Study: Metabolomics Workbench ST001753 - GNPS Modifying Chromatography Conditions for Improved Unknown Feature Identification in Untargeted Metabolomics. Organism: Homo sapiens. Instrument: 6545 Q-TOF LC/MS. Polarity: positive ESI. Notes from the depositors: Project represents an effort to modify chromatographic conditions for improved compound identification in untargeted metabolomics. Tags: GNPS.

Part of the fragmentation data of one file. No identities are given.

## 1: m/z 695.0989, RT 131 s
192.0485[0.06]
198.9599[0.05]
213.9892[0.08]
226.0348[0.13]
234.9700[0.05]
337.0478[0.12]
359.0268[0.09]
384.8819[0.04]
414.9478[0.04]
489.2087[0.05]
492.0861[0.07]
580.1172[0.04]
637.0142[0.04]
695.0924[1.00]

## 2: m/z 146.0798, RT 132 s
42.0279[0.07]
43.0476[0.09]
45.0269[0.13]
65.0310[0.05]
70.0573[0.04]
84.0351[0.10]
84.0725[1.00]
86.0514[0.16]
91.0460[0.69]
100.0116[0.04]
118.0550[0.07]
119.0399[0.27]
128.0395[0.44]
130.0259[0.04]

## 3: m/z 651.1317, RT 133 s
192.0281[0.06]
226.0320[0.05]
242.0073[0.09]
250.9387[0.06]
289.0174[0.05]
315.0681[1.00]
316.0707[0.10]
359.0322[0.71]
360.0327[0.07]
389.9621[0.07]
402.9985[0.05]
521.0259[0.06]
615.0005[0.07]
615.9927[0.07]

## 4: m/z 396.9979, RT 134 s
84.9507[0.09]
147.0294[0.09]
176.0554[1.00]
177.0174[0.09]
206.9897[0.11]
221.9492[0.12]
226.1022[0.12]
244.0077[0.09]
264.1188[0.11]
267.0429[0.11]
276.1154[0.10]
297.1659[0.10]
329.1282[0.10]
351.1107[0.11]

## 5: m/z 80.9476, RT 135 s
41.0319[0.77]
41.0554[0.02]
51.0171[0.11]
52.0111[0.12]
52.0229[0.15]
53.0060[0.42]
53.0308[1.00]
54.0260[0.33]
65.0293[0.08]
66.0397[0.15]
79.0453[0.31]

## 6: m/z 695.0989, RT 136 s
226.0367[0.09]
242.0019[0.04]
315.0584[0.05]
353.0247[0.11]
404.0651[0.04]
435.0097[0.06]
451.0817[0.04]
513.9005[0.04]
514.9048[0.05]
515.0603[0.04]
564.1278[0.04]
623.0420[0.03]
661.2433[0.05]
695.0952[1.00]

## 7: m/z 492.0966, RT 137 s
112.8868[0.05]
132.0914[0.15]
176.0573[0.11]
226.0338[1.00]
227.0398[0.06]
248.0164[0.34]
289.0290[0.32]
301.0154[0.05]
301.1323[0.07]
339.0482[0.11]
361.9431[0.05]
399.0484[0.04]
434.0685[0.07]
434.9433[0.07]

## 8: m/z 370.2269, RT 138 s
70.0569[0.41]
112.0773[0.33]
129.0927[0.57]
132.0917[0.27]
157.0980[0.36]
158.0316[0.80]
158.1013[1.00]
168.1138[0.28]
213.1131[0.32]
213.1263[0.29]
255.1507[0.35]
273.1661[0.41]
311.1669[0.30]
353.1919[0.27]

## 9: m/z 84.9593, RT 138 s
40.9633[1.00]
41.0323[0.86]
42.0271[0.47]
43.0486[0.09]
44.0430[0.35]
56.0424[0.70]
56.9567[0.14]
57.0269[0.19]
57.0414[0.21]
57.0495[0.31]
65.0287[0.11]
67.0471[0.16]
67.9719[0.15]
70.0562[0.15]

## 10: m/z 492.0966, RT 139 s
127.9924[0.09]
130.9999[0.06]
176.0560[0.13]
226.0344[1.00]
234.9811[0.06]
248.0178[0.28]
289.0272[0.22]
354.9910[0.07]
361.0043[0.07]
361.9505[0.09]
375.0017[0.06]
376.0323[0.06]
381.0156[0.06]
399.0436[0.07]

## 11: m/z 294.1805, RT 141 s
84.0738[0.39]
86.0527[0.09]
88.0311[0.21]
104.0451[0.14]
114.0448[0.09]
120.0718[1.00]
129.0942[0.35]
130.0774[0.47]
132.0560[0.57]
133.0615[0.54]
147.1041[0.62]
160.0519[0.38]
161.0553[0.52]
176.0571[0.14]

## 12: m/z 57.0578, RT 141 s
42.0285[1.00]
42.1937[0.02]

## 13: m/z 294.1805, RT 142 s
84.0746[0.70]
87.0564[0.18]
88.0329[0.27]
109.0963[0.10]
115.0500[0.10]
120.0739[1.00]
129.0962[0.58]
130.0779[0.31]
132.0569[0.46]
133.0607[0.60]
147.1057[0.57]
160.0527[0.60]
161.0558[0.53]
176.0559[0.21]

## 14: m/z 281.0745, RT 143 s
62.9766[0.89]
104.0508[0.60]
110.0516[0.45]
117.9806[0.58]
137.0704[0.47]
140.0616[0.78]
144.0032[0.41]
147.0531[0.40]
149.0364[0.50]
154.9614[0.46]
174.0550[1.00]
186.9036[0.52]
221.0084[0.72]
222.0099[0.52]

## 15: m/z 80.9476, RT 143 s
41.0337[0.42]
52.9969[0.11]
53.0106[0.02]
53.0339[1.00]
54.0287[0.39]
55.0500[0.10]
77.0276[0.02]
78.0260[0.18]

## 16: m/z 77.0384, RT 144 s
49.0026[0.77]
51.0190[1.00]
51.5375[0.06]

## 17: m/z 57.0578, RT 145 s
42.0300[1.00]

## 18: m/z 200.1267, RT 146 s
41.0344[0.14]
43.0501[0.19]
67.0495[0.16]
70.0608[0.16]
71.0439[0.21]
71.0807[0.18]
72.0756[0.36]
86.0894[0.25]
95.0432[0.41]
112.1061[0.24]
136.1047[0.19]
140.1003[1.00]
164.1008[0.15]
182.1099[0.71]

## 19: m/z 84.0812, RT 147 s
41.0345[0.08]
42.0300[0.18]
43.0378[0.04]
43.0502[0.04]
44.0081[0.01]
54.0301[0.06]
55.0505[0.03]
56.0450[1.00]
65.0327[0.04]
67.0484[0.05]
68.0450[0.03]
69.0516[0.05]

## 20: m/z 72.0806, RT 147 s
41.0348[0.05]
42.0303[0.51]
44.0456[0.09]
45.0416[0.01]
53.0344[0.05]
54.0315[0.02]
55.0496[0.42]
55.6028[0.01]
56.0448[0.61]
57.0531[1.00]
70.0608[0.02]

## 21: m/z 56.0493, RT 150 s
41.0252[0.77]
56.0483[1.00]

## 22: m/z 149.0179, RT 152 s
62.9804[0.64]
63.0046[1.00]
65.0213[0.62]
66.0320[0.77]
91.0508[0.20]
106.0617[0.49]
120.0635[0.44]
120.0951[0.03]
121.0232[0.42]
121.0712[0.66]
121.1148[0.03]

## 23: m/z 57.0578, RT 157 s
41.0263[0.06]
42.0340[1.00]
42.9941[0.04]
57.0564[0.15]

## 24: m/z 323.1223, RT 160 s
123.9428[0.40]
169.9838[0.50]
174.0076[0.56]
176.0649[1.00]
180.9779[0.54]
187.9693[0.45]
194.0045[0.41]
207.9891[0.37]
210.0417[0.36]
220.9943[0.38]
264.9870[0.41]
265.0538[0.67]
278.0362[0.36]
323.1243[0.79]

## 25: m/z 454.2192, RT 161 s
86.0964[0.08]
149.0174[0.11]
176.0649[0.18]
203.0193[0.11]
222.0118[0.14]
224.0126[0.08]
281.0442[0.09]
301.9380[0.08]
307.1148[0.09]
323.1234[1.00]
323.9897[0.08]
396.1192[0.11]
396.9943[0.20]
418.9801[0.16]

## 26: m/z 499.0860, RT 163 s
80.9472[0.17]
84.0807[0.13]
176.0646[0.24]
180.9774[0.10]
220.9964[0.10]
226.0423[0.10]
264.9885[0.19]
280.0029[0.11]
318.0569[0.10]
323.9995[1.00]
367.9939[0.30]
383.0115[0.12]
403.0049[0.23]
452.1781[0.12]

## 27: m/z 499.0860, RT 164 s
40.9611[0.13]
146.0171[0.10]
169.1287[0.16]
176.0635[0.33]
207.9847[0.11]
222.9534[0.10]
236.0204[0.11]
264.9886[0.27]
280.0111[0.23]
323.9996[1.00]
356.6791[0.11]
367.9915[0.12]
370.1040[0.11]
381.0815[0.13]

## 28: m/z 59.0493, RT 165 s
41.0401[1.00]
42.0329[0.09]
56.0493[0.28]
59.0497[0.62]

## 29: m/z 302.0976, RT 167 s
111.9719[0.19]
140.1031[0.09]
149.0142[0.08]
153.0191[0.09]
153.0370[0.09]
154.0066[0.11]
176.0250[0.10]
176.0643[1.00]
182.0785[0.17]
188.0364[0.09]
205.1370[0.08]
212.9736[0.09]
244.0118[0.08]
244.8674[0.11]

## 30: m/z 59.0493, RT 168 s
43.0176[1.00]
43.0422[0.26]
59.0495[0.72]
